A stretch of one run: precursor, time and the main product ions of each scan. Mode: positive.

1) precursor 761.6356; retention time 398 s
mz=184.0721 rel_int=100
mz=185.0745 rel_int=44
mz=759.1608 rel_int=28
mz=124.9997 rel_int=12
mz=184.8569 rel_int=9
mz=184.9630 rel_int=6
mz=86.0976 rel_int=5
mz=523.3582 rel_int=4
mz=578.5221 rel_int=4
mz=497.3428 rel_int=4
mz=496.3386 rel_int=3
mz=522.3527 rel_int=3
mz=505.3476 rel_int=3
mz=166.0625 rel_int=2

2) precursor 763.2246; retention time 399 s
mz=184.0730 rel_int=100
mz=185.0758 rel_int=36
mz=186.0775 rel_int=20
mz=124.9997 rel_int=4
mz=761.1572 rel_int=2

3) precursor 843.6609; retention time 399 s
mz=760.5848 rel_int=100
mz=184.0715 rel_int=11
mz=702.5470 rel_int=2
mz=785.5735 rel_int=2

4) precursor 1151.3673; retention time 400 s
mz=782.5670 rel_int=100
mz=760.5856 rel_int=84
mz=1151.3649 rel_int=33
mz=783.5781 rel_int=10
mz=761.5933 rel_int=7
mz=184.0734 rel_int=6
mz=723.4996 rel_int=5
mz=761.5684 rel_int=2
mz=774.6212 rel_int=2

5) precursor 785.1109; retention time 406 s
mz=184.0733 rel_int=100
mz=782.5728 rel_int=23
mz=761.5917 rel_int=10
mz=760.5969 rel_int=10
mz=783.5777 rel_int=10
mz=185.0767 rel_int=7
mz=760.5576 rel_int=5
mz=625.5275 rel_int=4
mz=86.0983 rel_int=2
mz=643.5491 rel_int=2

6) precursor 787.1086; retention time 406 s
mz=184.0734 rel_int=100
mz=125.0005 rel_int=10
mz=185.0757 rel_int=10
mz=784.0916 rel_int=5
mz=86.0982 rel_int=5
mz=522.3574 rel_int=4
mz=785.0904 rel_int=3
mz=184.9629 rel_int=3
mz=504.3452 rel_int=3
mz=166.0631 rel_int=2

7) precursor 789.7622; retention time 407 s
mz=184.0735 rel_int=100
mz=185.0767 rel_int=53
mz=186.0779 rel_int=39
mz=787.0884 rel_int=8
mz=187.0804 rel_int=6
mz=125.0001 rel_int=4

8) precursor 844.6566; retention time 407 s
mz=786.6022 rel_int=100
mz=844.6526 rel_int=19
mz=184.0737 rel_int=11

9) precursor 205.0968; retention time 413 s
mz=149.0246 rel_int=100
mz=205.0974 rel_int=10
mz=65.0398 rel_int=10
mz=121.0310 rel_int=6
mz=163.9684 rel_int=5

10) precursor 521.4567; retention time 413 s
mz=521.4572 rel_int=100
mz=265.2718 rel_int=20
mz=264.2684 rel_int=18
mz=503.4955 rel_int=6
mz=282.2834 rel_int=4
mz=237.2408 rel_int=3
mz=283.2835 rel_int=2
mz=236.2400 rel_int=2
mz=491.5020 rel_int=1
mz=183.1751 rel_int=1
mz=252.2696 rel_int=1
mz=257.2786 rel_int=1
mz=253.2732 rel_int=1
mz=95.0860 rel_int=1

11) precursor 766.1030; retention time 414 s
mz=625.5175 rel_int=100
mz=603.5363 rel_int=51
mz=723.4970 rel_int=40
mz=164.0076 rel_int=12
mz=339.2888 rel_int=6
mz=441.2376 rel_int=5
mz=120.9646 rel_int=4

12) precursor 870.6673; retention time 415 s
mz=812.6179 rel_int=100
mz=870.6702 rel_int=21
mz=184.0728 rel_int=10

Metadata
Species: Homo sapiens
Run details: dose: 200 µM oleate for 24 h; strain: HuH-7_Lok; medium: delipidated serum DMEM; material: HuH-7_Lok liver cell line cells; treatment: BSA-oleate; genotype: PNPLA3 I148M variant overexpression
Data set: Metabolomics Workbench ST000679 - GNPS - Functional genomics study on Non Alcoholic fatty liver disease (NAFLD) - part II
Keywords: Metabolomics Workbench, ST000679, MS analysis
